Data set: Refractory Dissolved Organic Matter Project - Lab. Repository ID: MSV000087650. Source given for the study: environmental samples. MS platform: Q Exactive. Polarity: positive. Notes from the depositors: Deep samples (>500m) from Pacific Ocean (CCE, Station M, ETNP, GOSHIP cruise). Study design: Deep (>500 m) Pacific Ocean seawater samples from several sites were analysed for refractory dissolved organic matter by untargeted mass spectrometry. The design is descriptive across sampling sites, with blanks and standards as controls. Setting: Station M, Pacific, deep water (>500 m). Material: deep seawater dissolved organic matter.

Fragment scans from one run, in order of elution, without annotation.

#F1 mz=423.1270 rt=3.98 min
{"mz_array": [331.125, 345.142, 349.141, 361.125, 363.110, 363.158, 373.139, 377.123, 377.173, 391.110, 391.152, 405.122, 405.166, 423.121],
 "intensity_array": [77, 90, 115, 69, 75, 117, 86, 70, 75, 79, 233, 81, 211, 1000]}

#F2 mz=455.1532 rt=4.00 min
{"mz_array": [227.105, 313.104, 331.119, 335.118, 349.135, 359.114, 377.133, 381.128, 395.144, 405.126, 409.163, 423.134, 437.151, 455.147],
 "intensity_array": [67, 73, 78, 71, 82, 117, 183, 77, 106, 110, 71, 193, 144, 1000]}

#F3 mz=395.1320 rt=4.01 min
{"mz_array": [271.096, 289.110, 317.100, 321.142, 335.126, 335.158, 345.100, 345.145, 349.135, 363.117, 363.156, 377.123, 377.172, 395.129],
 "intensity_array": [69, 80, 103, 74, 135, 94, 68, 66, 109, 171, 230, 160, 120, 1000]}

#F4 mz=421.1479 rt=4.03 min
{"mz_array": [301.110, 315.126, 329.104, 343.123, 347.123, 357.132, 361.137, 371.120, 375.153, 389.134, 389.173, 403.143, 403.193, 421.153],
 "intensity_array": [47, 57, 61, 76, 68, 64, 153, 67, 104, 188, 62, 160, 83, 1000]}

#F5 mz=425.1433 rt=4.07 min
{"mz_array": [301.108, 315.089, 319.119, 329.101, 347.116, 361.133, 365.129, 375.113, 379.148, 393.124, 393.172, 407.136, 407.183, 425.139],
 "intensity_array": [117, 98, 105, 137, 160, 117, 177, 106, 124, 219, 192, 183, 113, 1000]}

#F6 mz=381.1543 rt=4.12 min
{"mz_array": [271.094, 275.087, 285.112, 303.124, 307.127, 317.139, 321.099, 321.143, 335.161, 345.130, 349.139, 363.101, 363.152, 381.159],
 "intensity_array": [107, 104, 106, 148, 150, 132, 125, 251, 145, 113, 433, 121, 293, 1000]}

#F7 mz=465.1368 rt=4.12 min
{"mz_array": [341.100, 369.136, 373.137, 387.155, 401.123, 405.117, 405.168, 415.146, 419.138, 419.177, 433.119, 433.162, 447.130, 447.177],
 "intensity_array": [421, 392, 512, 643, 414, 477, 511, 466, 371, 371, 382, 835, 699, 1000]}

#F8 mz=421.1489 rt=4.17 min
{"mz_array": [283.095, 297.112, 301.107, 315.123, 329.142, 343.122, 357.136, 361.135, 375.150, 389.133, 389.174, 403.144, 403.190, 421.151],
 "intensity_array": [56, 63, 58, 63, 56, 94, 74, 101, 97, 154, 83, 132, 91, 1000]}

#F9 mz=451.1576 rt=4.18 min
{"mz_array": [327.122, 345.133, 355.114, 359.114, 373.134, 377.132, 387.151, 391.147, 401.130, 405.163, 415.138, 419.139, 419.181, 433.154],
 "intensity_array": [398, 356, 365, 415, 678, 457, 586, 618, 558, 473, 406, 878, 316, 1000]}

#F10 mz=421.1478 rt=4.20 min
{"mz_array": [297.111, 315.122, 329.103, 343.121, 347.121, 347.154, 357.137, 361.134, 375.148, 389.132, 389.171, 403.143, 403.195, 421.151],
 "intensity_array": [57, 77, 55, 101, 71, 62, 53, 119, 86, 173, 70, 142, 61, 1000]}

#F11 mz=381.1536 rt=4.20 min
{"mz_array": [257.116, 275.087, 275.127, 285.111, 289.109, 303.126, 317.139, 321.097, 321.143, 331.124, 335.156, 349.140, 363.152, 381.159],
 "intensity_array": [140, 151, 122, 141, 136, 175, 141, 160, 234, 141, 171, 530, 349, 1000]}

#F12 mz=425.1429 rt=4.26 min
{"mz_array": [301.106, 329.100, 333.101, 347.119, 351.157, 361.134, 363.140, 365.130, 375.113, 393.124, 393.171, 407.134, 407.191, 425.139],
 "intensity_array": [109, 110, 105, 144, 85, 88, 76, 139, 105, 186, 156, 131, 76, 1000]}

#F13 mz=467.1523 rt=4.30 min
{"mz_array": [315.121, 343.117, 361.132, 375.105, 375.150, 389.129, 393.123, 407.141, 417.129, 421.158, 435.128, 435.185, 449.142, 467.151],
 "intensity_array": [52, 51, 65, 66, 53, 52, 52, 79, 53, 49, 97, 66, 104, 1000]}

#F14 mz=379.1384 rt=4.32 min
{"mz_array": [231.100, 259.094, 273.109, 287.124, 301.109, 305.110, 315.124, 319.125, 333.136, 347.127, 347.161, 361.134, 361.177, 379.140],
 "intensity_array": [52, 59, 83, 61, 111, 53, 81, 138, 112, 182, 158, 144, 109, 1000]}

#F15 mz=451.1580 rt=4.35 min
{"mz_array": [327.122, 341.102, 345.100, 345.130, 355.116, 359.112, 373.133, 387.147, 391.145, 401.124, 405.160, 419.139, 433.152, 451.164],
 "intensity_array": [70, 49, 61, 65, 51, 66, 130, 49, 123, 61, 60, 127, 120, 1000]}

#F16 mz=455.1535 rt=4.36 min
{"mz_array": [289.108, 315.124, 331.122, 349.138, 359.115, 363.115, 377.131, 381.132, 391.148, 395.148, 405.129, 409.168, 423.137, 437.144],
 "intensity_array": [676, 611, 621, 617, 860, 996, 858, 782, 671, 933, 638, 953, 863, 1000]}

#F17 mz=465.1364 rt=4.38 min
{"mz_array": [327.123, 359.114, 359.155, 369.136, 373.136, 387.154, 401.129, 405.167, 415.148, 419.181, 433.116, 433.159, 447.118, 447.175],
 "intensity_array": [483, 419, 368, 368, 335, 534, 370, 455, 400, 345, 335, 1000, 576, 952]}

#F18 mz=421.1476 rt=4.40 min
{"mz_array": [297.112, 315.125, 325.109, 343.122, 347.115, 357.137, 361.137, 371.118, 375.151, 389.134, 389.173, 403.138, 403.193, 421.151],
 "intensity_array": [61, 65, 52, 94, 61, 58, 103, 61, 95, 131, 103, 128, 71, 1000]}

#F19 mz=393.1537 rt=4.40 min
{"mz_array": [273.109, 287.093, 287.125, 301.107, 315.123, 319.123, 329.139, 333.099, 333.139, 343.122, 347.153, 361.137, 375.149, 393.156],
 "intensity_array": [82, 76, 106, 96, 110, 77, 86, 76, 169, 84, 136, 230, 187, 1000]}

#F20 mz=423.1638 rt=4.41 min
{"mz_array": [299.098, 299.128, 317.141, 327.125, 331.123, 345.098, 345.140, 349.139, 359.151, 363.155, 373.137, 377.175, 391.152, 405.161],
 "intensity_array": [366, 359, 394, 428, 419, 354, 578, 515, 391, 642, 468, 326, 1000, 659]}

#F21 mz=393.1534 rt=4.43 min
{"mz_array": [273.110, 287.124, 301.110, 315.126, 329.141, 333.097, 333.138, 343.123, 347.112, 347.152, 357.135, 361.140, 375.149, 393.158],
 "intensity_array": [90, 94, 81, 121, 95, 116, 170, 83, 82, 104, 85, 249, 184, 1000]}

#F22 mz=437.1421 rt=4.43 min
{"mz_array": [60.055, 243.101, 257.152, 271.095, 299.163, 331.118, 359.110, 363.152, 377.129, 405.116, 405.166, 419.127, 419.184, 437.139],
 "intensity_array": [50, 44, 51, 45, 55, 58, 69, 51, 82, 67, 82, 85, 66, 1000]}

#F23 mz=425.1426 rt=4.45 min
{"mz_array": [301.106, 319.118, 329.102, 333.093, 347.108, 361.138, 365.129, 375.106, 379.149, 393.122, 393.173, 407.127, 407.179, 425.138],
 "intensity_array": [94, 91, 106, 80, 128, 76, 106, 91, 78, 136, 131, 125, 81, 1000]}

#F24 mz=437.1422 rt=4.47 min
{"mz_array": [313.106, 317.103, 331.116, 345.101, 359.110, 359.153, 377.124, 387.156, 391.139, 405.119, 405.169, 419.129, 419.184, 437.139],
 "intensity_array": [56, 50, 68, 52, 85, 52, 89, 50, 59, 83, 123, 83, 61, 1000]}

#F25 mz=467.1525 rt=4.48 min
{"mz_array": [329.102, 343.117, 347.113, 361.133, 371.111, 375.156, 389.124, 407.139, 417.164, 421.156, 435.129, 435.176, 449.140, 467.150],
 "intensity_array": [56, 45, 40, 40, 47, 48, 74, 52, 39, 51, 93, 46, 93, 1000]}

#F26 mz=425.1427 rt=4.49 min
{"mz_array": [259.094, 287.090, 301.107, 315.122, 319.121, 329.103, 347.110, 351.157, 365.128, 379.141, 393.119, 393.172, 407.129, 425.137],
 "intensity_array": [74, 76, 97, 74, 88, 75, 134, 115, 117, 75, 136, 155, 113, 1000]}

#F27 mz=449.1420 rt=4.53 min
{"mz_array": [343.117, 343.155, 353.138, 371.114, 371.154, 375.152, 389.125, 389.172, 405.149, 417.120, 417.166, 431.127, 431.183, 449.138],
 "intensity_array": [41, 38, 39, 62, 45, 44, 54, 51, 46, 55, 88, 66, 71, 1000]}

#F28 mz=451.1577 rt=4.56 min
{"mz_array": [313.110, 327.125, 331.122, 345.137, 359.120, 373.135, 387.148, 391.143, 401.123, 405.160, 419.136, 419.182, 433.149, 451.163],
 "intensity_array": [72, 73, 48, 58, 81, 102, 50, 77, 57, 50, 129, 53, 102, 1000]}

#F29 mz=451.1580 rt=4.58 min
{"mz_array": [313.108, 327.123, 331.116, 345.134, 355.119, 359.110, 373.131, 387.146, 391.149, 401.124, 405.161, 419.139, 433.149, 451.163],
 "intensity_array": [50, 69, 62, 64, 69, 55, 73, 54, 78, 55, 67, 122, 91, 1000]}

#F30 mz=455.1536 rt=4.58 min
{"mz_array": [255.099, 271.131, 299.090, 317.103, 335.115, 345.133, 349.141, 359.112, 377.125, 391.144, 395.138, 409.162, 423.175, 437.139],
 "intensity_array": [461, 475, 466, 474, 605, 510, 769, 519, 1000, 533, 559, 536, 466, 575]}

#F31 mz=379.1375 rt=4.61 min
{"mz_array": [259.094, 273.109, 287.091, 287.124, 301.109, 315.124, 319.122, 333.136, 343.150, 347.125, 347.156, 361.126, 361.170, 379.139],
 "intensity_array": [63, 90, 63, 78, 106, 90, 118, 109, 65, 129, 131, 145, 93, 1000]}

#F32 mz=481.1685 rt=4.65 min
{"mz_array": [343.120, 357.128, 361.131, 371.111, 375.148, 389.128, 403.140, 407.144, 421.153, 431.137, 437.141, 449.152, 463.163, 481.174],
 "intensity_array": [57, 64, 56, 58, 54, 49, 73, 59, 70, 64, 45, 111, 114, 1000]}

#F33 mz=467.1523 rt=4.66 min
{"mz_array": [239.106, 301.106, 329.100, 343.119, 361.126, 371.114, 389.124, 403.143, 407.140, 421.154, 435.125, 435.185, 449.138, 467.149],
 "intensity_array": [36, 63, 52, 55, 48, 42, 57, 40, 56, 46, 73, 53, 127, 1000]}

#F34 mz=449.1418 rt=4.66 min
{"mz_array": [297.114, 325.109, 329.105, 343.121, 353.136, 371.111, 371.147, 389.122, 389.169, 405.153, 417.167, 431.136, 431.178, 449.136],
 "intensity_array": [36, 35, 44, 48, 38, 51, 48, 48, 50, 39, 91, 52, 76, 1000]}

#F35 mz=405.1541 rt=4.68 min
{"mz_array": [271.094, 285.109, 299.092, 299.129, 313.109, 313.144, 327.125, 331.124, 341.140, 345.138, 359.152, 373.137, 387.149, 405.155],
 "intensity_array": [52, 51, 49, 74, 55, 47, 93, 60, 61, 103, 83, 110, 121, 1000]}

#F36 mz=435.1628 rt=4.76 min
{"mz_array": [269.115, 297.112, 311.128, 329.103, 329.139, 339.123, 343.120, 357.136, 371.151, 375.150, 385.129, 389.162, 403.148, 417.154],
 "intensity_array": [480, 552, 558, 457, 568, 453, 627, 779, 498, 752, 464, 550, 1000, 769]}

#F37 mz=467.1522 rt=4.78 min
{"mz_array": [329.102, 343.118, 347.116, 357.136, 361.128, 389.123, 405.152, 407.136, 417.123, 423.165, 435.122, 435.186, 449.136, 467.148],
 "intensity_array": [44, 42, 38, 46, 47, 56, 40, 49, 39, 46, 73, 54, 72, 1000]}

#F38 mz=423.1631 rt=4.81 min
{"mz_array": [271.095, 285.113, 299.129, 303.124, 317.137, 327.125, 331.121, 345.137, 359.150, 363.153, 373.127, 377.166, 391.148, 405.157],
 "intensity_array": [467, 595, 675, 483, 503, 614, 480, 904, 483, 652, 444, 458, 1000, 804]}

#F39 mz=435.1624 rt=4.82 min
{"mz_array": [297.113, 311.129, 315.125, 329.139, 339.124, 343.122, 357.137, 361.134, 371.150, 375.146, 385.130, 389.161, 403.143, 417.155],
 "intensity_array": [499, 500, 604, 775, 650, 636, 764, 607, 487, 823, 524, 577, 1000, 969]}

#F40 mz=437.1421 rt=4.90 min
{"mz_array": [285.112, 299.126, 313.144, 331.120, 341.140, 345.131, 359.111, 359.148, 377.121, 405.116, 405.168, 419.127, 419.177, 437.137],
 "intensity_array": [47, 50, 51, 66, 60, 54, 69, 76, 55, 70, 74, 64, 52, 1000]}

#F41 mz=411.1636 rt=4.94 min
{"mz_array": [259.095, 273.110, 287.088, 287.126, 291.119, 301.107, 315.122, 319.123, 333.134, 337.134, 351.157, 379.152, 393.156, 411.170],
 "intensity_array": [143, 188, 147, 209, 201, 191, 164, 139, 286, 167, 219, 284, 205, 1000]}

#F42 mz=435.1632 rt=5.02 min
{"mz_array": [269.116, 297.114, 311.129, 315.125, 329.141, 339.125, 343.117, 357.137, 375.146, 385.126, 389.161, 403.142, 417.153, 435.168],
 "intensity_array": [65, 58, 69, 53, 65, 63, 54, 96, 101, 53, 60, 87, 111, 1000]}

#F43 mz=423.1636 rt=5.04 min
{"mz_array": [285.111, 299.127, 303.123, 317.139, 327.123, 331.118, 345.134, 349.135, 363.148, 373.127, 377.162, 391.145, 405.154, 423.168],
 "intensity_array": [80, 110, 87, 99, 121, 104, 151, 97, 126, 82, 82, 128, 131, 1000]}

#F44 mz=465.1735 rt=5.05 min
{"mz_array": [299.126, 327.124, 341.140, 345.133, 359.150, 369.128, 373.127, 387.146, 403.175, 405.163, 415.140, 433.112, 433.154, 447.167],
 "intensity_array": [492, 513, 699, 505, 631, 574, 520, 732, 526, 500, 558, 484, 1000, 745]}

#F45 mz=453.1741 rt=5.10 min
{"mz_array": [297.113, 301.108, 311.127, 315.124, 329.139, 333.137, 343.119, 357.130, 361.129, 375.142, 393.160, 409.189, 421.162, 435.167],
 "intensity_array": [619, 639, 530, 617, 631, 550, 766, 1000, 666, 859, 547, 613, 990, 955]}

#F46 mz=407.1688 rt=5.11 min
{"mz_array": [287.128, 301.108, 301.145, 311.129, 315.125, 329.103, 329.140, 347.113, 347.154, 361.167, 375.109, 375.155, 389.160, 407.175],
 "intensity_array": [93, 109, 143, 110, 102, 102, 168, 118, 110, 122, 92, 154, 146, 1000]}

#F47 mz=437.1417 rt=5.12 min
{"mz_array": [299.091, 299.124, 313.144, 317.103, 327.124, 331.118, 341.140, 359.111, 359.147, 377.119, 405.122, 405.167, 419.177, 437.135],
 "intensity_array": [49, 46, 52, 49, 59, 52, 54, 65, 65, 53, 54, 73, 58, 1000]}

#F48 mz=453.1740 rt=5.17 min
{"mz_array": [273.111, 311.128, 315.122, 329.138, 333.129, 343.118, 347.111, 357.133, 361.132, 375.144, 403.138, 421.113, 421.160, 435.170],
 "intensity_array": [606, 612, 807, 663, 577, 844, 663, 940, 586, 1000, 709, 662, 710, 660]}

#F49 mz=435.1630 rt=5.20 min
{"mz_array": [297.111, 311.127, 315.122, 329.138, 339.123, 343.118, 357.135, 361.129, 371.150, 375.146, 389.159, 403.139, 417.151, 435.167],
 "intensity_array": [56, 63, 66, 73, 58, 55, 108, 50, 47, 89, 58, 70, 80, 1000]}

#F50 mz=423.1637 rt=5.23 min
{"mz_array": [285.112, 299.128, 303.123, 313.108, 317.139, 327.123, 331.118, 345.135, 349.129, 363.149, 377.160, 391.144, 405.151, 423.167],
 "intensity_array": [81, 72, 75, 88, 89, 93, 92, 144, 70, 123, 77, 125, 94, 1000]}

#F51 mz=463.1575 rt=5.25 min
{"mz_array": [311.129, 353.137, 357.130, 367.155, 371.151, 385.126, 385.169, 403.136, 419.170, 431.129, 431.185, 445.139, 445.196, 463.154],
 "intensity_array": [33, 31, 32, 38, 30, 37, 32, 38, 35, 59, 36, 47, 38, 1000]}

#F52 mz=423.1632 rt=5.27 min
{"mz_array": [285.112, 299.128, 303.124, 317.139, 327.123, 331.119, 345.136, 359.152, 363.147, 373.127, 377.162, 391.145, 405.152, 423.167],
 "intensity_array": [101, 87, 73, 94, 100, 78, 126, 65, 117, 75, 72, 88, 118, 1000]}

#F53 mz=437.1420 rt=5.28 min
{"mz_array": [299.128, 313.107, 313.144, 317.139, 327.123, 331.118, 331.155, 341.139, 345.136, 359.113, 359.149, 377.118, 405.111, 405.163],
 "intensity_array": [641, 576, 662, 564, 748, 864, 626, 595, 814, 578, 1000, 646, 802, 770]}

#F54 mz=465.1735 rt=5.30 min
{"mz_array": [299.128, 313.140, 327.124, 341.139, 345.134, 355.119, 359.151, 369.133, 373.129, 387.144, 403.173, 405.157, 433.154, 447.166],
 "intensity_array": [412, 392, 457, 547, 405, 406, 574, 611, 463, 783, 418, 488, 714, 1000]}

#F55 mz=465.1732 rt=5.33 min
{"mz_array": [309.113, 313.144, 327.123, 341.140, 345.130, 355.118, 359.151, 369.133, 387.142, 403.175, 405.159, 433.151, 447.165, 465.180],
 "intensity_array": [41, 40, 47, 49, 43, 44, 49, 52, 70, 44, 43, 65, 78, 1000]}

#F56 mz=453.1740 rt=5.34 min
{"mz_array": [269.117, 287.125, 297.109, 311.127, 315.122, 329.139, 343.117, 357.133, 375.144, 379.144, 393.164, 403.136, 421.100, 421.155],
 "intensity_array": [455, 478, 498, 514, 794, 771, 761, 655, 1000, 499, 531, 453, 524, 754]}

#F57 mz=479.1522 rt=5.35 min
{"mz_array": [327.120, 355.118, 355.151, 369.132, 373.166, 383.150, 387.146, 401.164, 419.126, 429.160, 447.117, 447.176, 461.128, 461.189],
 "intensity_array": [597, 594, 709, 687, 649, 660, 691, 897, 604, 570, 1000, 982, 910, 964]}

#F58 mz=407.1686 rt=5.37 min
{"mz_array": [283.131, 287.128, 301.107, 301.143, 311.127, 315.124, 329.139, 343.155, 347.152, 361.161, 375.102, 375.146, 389.161, 407.173],
 "intensity_array": [100, 106, 94, 119, 117, 123, 170, 129, 157, 99, 88, 143, 151, 1000]}

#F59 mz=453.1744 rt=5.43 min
{"mz_array": [287.125, 297.112, 301.108, 315.123, 329.139, 333.135, 343.119, 347.116, 357.134, 361.124, 375.146, 393.164, 421.153, 435.168],
 "intensity_array": [619, 637, 519, 822, 680, 511, 664, 520, 944, 693, 1000, 668, 559, 815]}

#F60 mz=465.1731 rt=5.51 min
{"mz_array": [285.110, 313.108, 327.120, 341.140, 345.136, 355.118, 359.151, 369.135, 373.124, 387.143, 403.174, 433.149, 447.164, 465.179],
 "intensity_array": [34, 32, 36, 50, 45, 38, 48, 56, 32, 53, 33, 72, 57, 1000]}

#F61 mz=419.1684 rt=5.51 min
{"mz_array": [281.116, 295.132, 299.127, 313.107, 313.143, 327.122, 341.139, 355.154, 359.113, 359.151, 373.162, 387.148, 401.158, 419.172],
 "intensity_array": [57, 56, 90, 58, 77, 66, 91, 67, 59, 99, 74, 102, 84, 1000]}

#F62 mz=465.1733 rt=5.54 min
{"mz_array": [285.111, 313.141, 327.122, 341.138, 355.116, 359.147, 373.128, 387.141, 391.135, 405.156, 419.169, 433.151, 447.162, 465.179],
 "intensity_array": [34, 38, 44, 51, 39, 38, 48, 48, 41, 40, 40, 71, 68, 1000]}

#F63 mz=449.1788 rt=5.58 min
{"mz_array": [297.111, 311.127, 325.142, 329.139, 339.123, 343.154, 353.139, 357.133, 371.148, 375.140, 389.164, 405.147, 417.160, 431.171],
 "intensity_array": [629, 989, 752, 675, 738, 904, 794, 906, 1000, 581, 915, 696, 808, 847]}

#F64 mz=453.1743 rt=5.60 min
{"mz_array": [269.117, 287.126, 301.107, 315.123, 329.140, 333.130, 343.115, 347.154, 357.131, 361.126, 375.141, 421.154, 435.159, 453.180],
 "intensity_array": [60, 66, 64, 75, 85, 60, 92, 63, 69, 78, 103, 79, 71, 1000]}

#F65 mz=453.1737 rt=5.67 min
{"mz_array": [273.109, 315.122, 329.100, 329.137, 333.133, 343.117, 347.146, 357.132, 361.129, 375.141, 393.164, 421.152, 435.166, 453.180],
 "intensity_array": [67, 108, 68, 101, 70, 94, 65, 75, 85, 114, 74, 95, 76, 1000]}

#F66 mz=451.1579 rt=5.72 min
{"mz_array": [285.111, 313.141, 327.121, 327.157, 331.117, 341.136, 345.133, 355.153, 359.112, 373.164, 391.137, 419.124, 433.141, 451.151],
 "intensity_array": [38, 35, 46, 38, 38, 35, 39, 50, 35, 49, 43, 43, 55, 1000]}

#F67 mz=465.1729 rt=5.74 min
{"mz_array": [299.123, 317.136, 327.121, 341.137, 345.132, 355.116, 369.132, 387.143, 403.171, 405.153, 415.138, 433.147, 447.158, 465.176],
 "intensity_array": [32, 27, 40, 35, 47, 49, 38, 56, 29, 46, 30, 60, 42, 1000]}

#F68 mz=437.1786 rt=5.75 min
{"mz_array": [285.110, 299.128, 313.107, 313.144, 317.139, 327.123, 331.121, 331.155, 341.139, 345.135, 359.151, 377.118, 377.162, 405.155],
 "intensity_array": [541, 607, 587, 909, 592, 667, 617, 607, 710, 703, 1000, 581, 632, 619]}

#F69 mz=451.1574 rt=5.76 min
{"mz_array": [313.106, 327.121, 327.157, 331.116, 341.137, 345.133, 355.153, 359.149, 373.124, 373.162, 391.133, 419.127, 433.139, 451.152],
 "intensity_array": [48, 48, 46, 40, 43, 36, 42, 44, 47, 47, 44, 52, 44, 1000]}

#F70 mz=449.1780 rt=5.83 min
{"mz_array": [311.128, 325.143, 329.138, 339.123, 343.154, 353.138, 357.134, 371.150, 375.142, 385.163, 389.161, 399.141, 417.154, 431.169],
 "intensity_array": [800, 634, 673, 627, 756, 589, 679, 1000, 538, 485, 715, 537, 823, 939]}

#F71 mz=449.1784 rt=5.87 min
{"mz_array": [283.132, 297.111, 311.127, 325.143, 329.138, 343.117, 343.154, 353.137, 357.132, 371.148, 389.160, 403.172, 417.157, 431.168],
 "intensity_array": [682, 614, 875, 692, 855, 589, 697, 877, 818, 1000, 819, 672, 920, 949]}

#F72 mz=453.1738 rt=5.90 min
{"mz_array": [287.126, 301.104, 315.122, 329.137, 333.133, 343.116, 343.146, 357.132, 361.127, 375.143, 393.158, 421.150, 435.164, 453.177],
 "intensity_array": [75, 54, 100, 62, 54, 69, 56, 65, 90, 75, 67, 59, 69, 1000]}

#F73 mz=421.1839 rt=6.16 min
{"mz_array": [283.131, 301.142, 315.121, 315.157, 325.141, 329.137, 343.115, 343.153, 361.127, 361.164, 371.146, 389.116, 389.155, 403.175],
 "intensity_array": [568, 644, 625, 724, 599, 640, 508, 1000, 550, 741, 502, 578, 515, 669]}

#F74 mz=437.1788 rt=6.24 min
{"mz_array": [285.112, 299.128, 313.142, 317.139, 327.122, 331.154, 341.138, 345.133, 359.148, 377.161, 387.139, 405.157, 419.165, 437.184],
 "intensity_array": [84, 133, 78, 83, 80, 84, 78, 82, 114, 99, 72, 72, 77, 1000]}

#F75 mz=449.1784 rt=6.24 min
{"mz_array": [283.131, 297.149, 311.128, 325.143, 329.139, 343.154, 353.139, 357.134, 371.150, 389.162, 405.189, 417.153, 431.164, 449.182],
 "intensity_array": [33, 31, 48, 43, 34, 41, 37, 45, 47, 41, 33, 59, 51, 1000]}

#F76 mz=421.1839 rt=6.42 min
{"mz_array": [269.117, 283.131, 301.143, 311.127, 315.158, 325.143, 329.138, 343.154, 361.164, 371.150, 375.182, 377.157, 389.159, 403.176],
 "intensity_array": [433, 554, 593, 465, 439, 425, 617, 1000, 694, 513, 452, 423, 727, 641]}

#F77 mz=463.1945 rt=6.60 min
{"mz_array": [283.132, 311.126, 325.142, 339.158, 343.153, 353.138, 357.135, 357.166, 367.154, 371.150, 385.164, 403.177, 419.167, 431.172],
 "intensity_array": [726, 714, 931, 673, 640, 724, 595, 667, 596, 748, 778, 774, 528, 1000]}

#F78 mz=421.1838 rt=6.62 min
{"mz_array": [283.132, 301.144, 311.127, 315.125, 315.160, 325.144, 329.139, 343.154, 361.167, 371.146, 375.181, 389.158, 403.174, 421.189],
 "intensity_array": [92, 95, 87, 75, 70, 71, 79, 121, 101, 74, 63, 89, 79, 1000]}

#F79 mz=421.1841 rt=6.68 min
{"mz_array": [283.131, 301.142, 311.126, 315.126, 315.157, 325.141, 329.137, 343.153, 347.147, 361.164, 371.147, 389.158, 403.172, 421.190],
 "intensity_array": [82, 83, 85, 62, 74, 64, 94, 130, 62, 104, 73, 95, 76, 1000]}

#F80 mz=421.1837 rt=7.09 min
{"mz_array": [269.116, 283.133, 297.150, 301.144, 311.129, 315.160, 325.145, 329.139, 343.155, 361.166, 371.147, 389.159, 403.171, 421.187],
 "intensity_array": [62, 63, 58, 65, 75, 73, 54, 74, 89, 108, 68, 108, 53, 1000]}

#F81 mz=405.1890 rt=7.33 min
{"mz_array": [285.148, 295.131, 299.127, 299.162, 313.141, 327.157, 331.152, 345.132, 345.168, 355.150, 359.183, 373.163, 387.179, 405.192],
 "intensity_array": [115, 78, 76, 95, 111, 137, 83, 85, 208, 94, 82, 128, 100, 1000]}

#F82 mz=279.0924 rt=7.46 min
{"mz_array": [219.056, 219.099, 279.093],
 "intensity_array": [23, 5, 1000]}

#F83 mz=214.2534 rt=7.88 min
{"mz_array": [213.069, 214.075, 214.252],
 "intensity_array": [152, 117, 1000]}

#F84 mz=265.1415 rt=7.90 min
{"mz_array": [177.091, 187.110, 191.106, 205.085, 205.121, 209.131, 219.101, 219.137, 223.112, 233.116, 237.090, 237.127, 247.112, 265.140],
 "intensity_array": [6, 5, 9, 11, 15, 6, 7, 8, 11, 6, 12, 24, 7, 1000]}

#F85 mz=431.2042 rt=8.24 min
{"mz_array": [293.153, 297.147, 311.126, 311.162, 325.179, 339.158, 353.174, 357.169, 371.185, 381.169, 385.200, 399.177, 413.195, 431.208],
 "intensity_array": [28, 31, 34, 33, 34, 58, 57, 35, 59, 30, 34, 54, 33, 1000]}

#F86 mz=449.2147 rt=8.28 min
{"mz_array": [255.138, 297.149, 311.165, 325.145, 329.174, 339.158, 357.171, 367.155, 371.186, 375.179, 389.160, 399.181, 417.188, 431.206],
 "intensity_array": [68, 73, 93, 86, 68, 75, 124, 66, 88, 98, 66, 92, 1000, 68]}

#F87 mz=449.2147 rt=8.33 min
{"mz_array": [283.132, 311.165, 325.143, 325.179, 329.139, 329.174, 333.132, 339.159, 343.154, 357.170, 371.183, 389.201, 399.178, 417.188],
 "intensity_array": [185, 196, 153, 169, 154, 171, 222, 254, 177, 286, 250, 324, 180, 1000]}

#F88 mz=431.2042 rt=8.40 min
{"mz_array": [279.137, 293.153, 297.147, 311.164, 325.179, 339.159, 353.176, 357.170, 371.186, 381.169, 385.201, 387.217, 399.178, 431.207],
 "intensity_array": [36, 30, 30, 37, 36, 56, 53, 42, 54, 33, 31, 30, 60, 1000]}

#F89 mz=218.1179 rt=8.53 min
{"mz_array": [56.933, 72.045, 75.104, 80.914, 158.103, 172.119, 190.120, 203.083, 218.118],
 "intensity_array": [6, 6, 5, 6, 9, 6, 21, 17, 1000]}

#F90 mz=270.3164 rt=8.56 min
{"mz_array": [269.035, 270.045, 270.100, 270.135, 270.157, 270.314],
 "intensity_array": [10, 621, 114, 36, 24, 1000]}

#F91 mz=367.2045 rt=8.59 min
{"mz_array": [199.110, 233.115, 247.130, 257.115, 257.152, 265.121, 279.136, 307.128, 307.172, 321.182, 339.159, 339.194, 349.210, 367.203],
 "intensity_array": [8, 9, 9, 7, 8, 8, 16, 25, 25, 10, 10, 14, 8, 1000]}
